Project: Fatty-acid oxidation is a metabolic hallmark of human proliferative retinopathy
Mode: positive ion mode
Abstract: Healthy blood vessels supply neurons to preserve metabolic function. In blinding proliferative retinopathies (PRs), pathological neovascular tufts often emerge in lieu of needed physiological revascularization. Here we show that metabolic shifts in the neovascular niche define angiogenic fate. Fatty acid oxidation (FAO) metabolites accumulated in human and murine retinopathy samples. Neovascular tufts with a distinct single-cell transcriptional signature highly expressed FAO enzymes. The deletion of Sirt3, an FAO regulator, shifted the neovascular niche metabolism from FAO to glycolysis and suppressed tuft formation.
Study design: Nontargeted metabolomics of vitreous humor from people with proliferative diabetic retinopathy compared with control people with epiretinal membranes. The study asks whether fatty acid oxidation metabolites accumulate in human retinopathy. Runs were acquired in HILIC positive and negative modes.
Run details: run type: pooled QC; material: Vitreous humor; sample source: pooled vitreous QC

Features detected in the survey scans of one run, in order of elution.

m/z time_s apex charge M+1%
339.181 124 2.4e5 - -
475.173 124 2.4e5 - -
277.217 124 2.4e5 - -
385.259 124 2.3e5 - -
309.170 124 2.3e5 - -
267.123 124 2.2e5 - -
157.123 124 2.2e5 - -
295.191 124 2.2e5 - -
311.222 124 2.1e5 - -
143.071 124 2.1e5 - -
229.108 124 2.1e5 - -
320.171 124 2.1e5 - -
263.165 124 2.1e5 - -
167.143 124 2.0e5 - -
196.170 124 2.0e5 - -
276.233 124 2.0e5 - -
71.049 124 2.0e5 - -
207.102 124 1.9e5 - -
315.135 124 1.8e5 - -
203.143 124 1.8e5 - -
200.165 124 1.7e6 1 15
198.149 124 1.5e6 - -
330.046 124 1.1e6 - -
570.459 124 9.9e5 1 33
383.094 124 9.1e5 - -
419.301 124 6.0e5 - -
437.231 124 5.2e5 - -
223.116 124 4.9e5 - -
227.212 124 4.9e5 - -
227.165 124 4.9e5 - -
83.049 124 4.5e5 - -
614.485 124 4.5e5 - -
345.228 124 4.4e5 - -
239.149 124 4.3e5 - -
222.053 124 4.2e5 - -
230.176 124 4.2e5 - -
240.196 124 4.1e5 - -
447.171 124 4.0e5 - -
186.149 124 3.9e5 - -
85.065 124 3.7e5 - -
556.444 124 3.6e5 - -
628.501 124 3.2e5 - -
388.050 124 3.1e5 - -
468.245 124 2.5e5 - -
184.134 124 2.4e5 - -
179.064 124 2.2e5 - -
76.039 124 2.1e5 - -
124.112 124 2.0e5 - -
301.119 124 1.8e5 - -
197.081 124 1.7e5 - -
174.040 125 1.5e6 - -
111.044 125 6.8e5 - -
210.061 125 6.2e5 - -
550.630 125 4.3e5 - -
85.029 125 3.1e5 - -
130.050 125 2.5e5 - -
116.071 125 2.5e5 - -
288.039 125 2.4e5 - -
658.512 125 2.0e5 - -
129.055 125 1.5e6 - -
147.065 125 1.2e6 - -
230.141 125 4.0e5 - -
300.202 125 1.7e5 - -
205.086 125 1.4e5 - -
108.089 125 1.3e5 - -
177.040 125 1.2e5 - -
207.160 126 6.4e5 - -
73.065 126 6.3e5 - -
262.181 126 2.6e5 - -
210.061 126 6.9e5 - -
283.176 126 3.0e5 - -
80.948 126 2.7e5 - -
242.088 126 1.4e5 - -
224.077 126 1.1e5 - -
146.045 126 8.4e4 - -
425.983 126 8.4e4 - -
141.001 127 1.6e6 1 5
104.107 127 1.9e5 - -
532.279 127 1.9e5 - -
217.089 127 9.8e4 - -
82.945 127 9.3e4 - -
637.307 128 2.4e5 - -
177.044 128 1.2e5 - -
246.908 128 9.2e4 - -
227.884 128 8.4e4 - -
460.271 128 7.0e5 1 28
446.055 128 1.2e5 - -
338.051 129 2.9e5 - -
336.054 129 1.6e5 - -
444.058 129 1.1e5 - -
179.041 129 1.1e5 - -
347.955 129 1.8e5 1 22
342.045 129 1.1e5 - -
340.048 130 2.3e5 - -
164.084 130 9.9e4 - -
229.882 130 9.3e4 - -
307.097 131 2.0e5 - -
123.092 132 7.1e5 - -
85.076 132 2.3e5 - -
94.065 132 1.0e5 - -
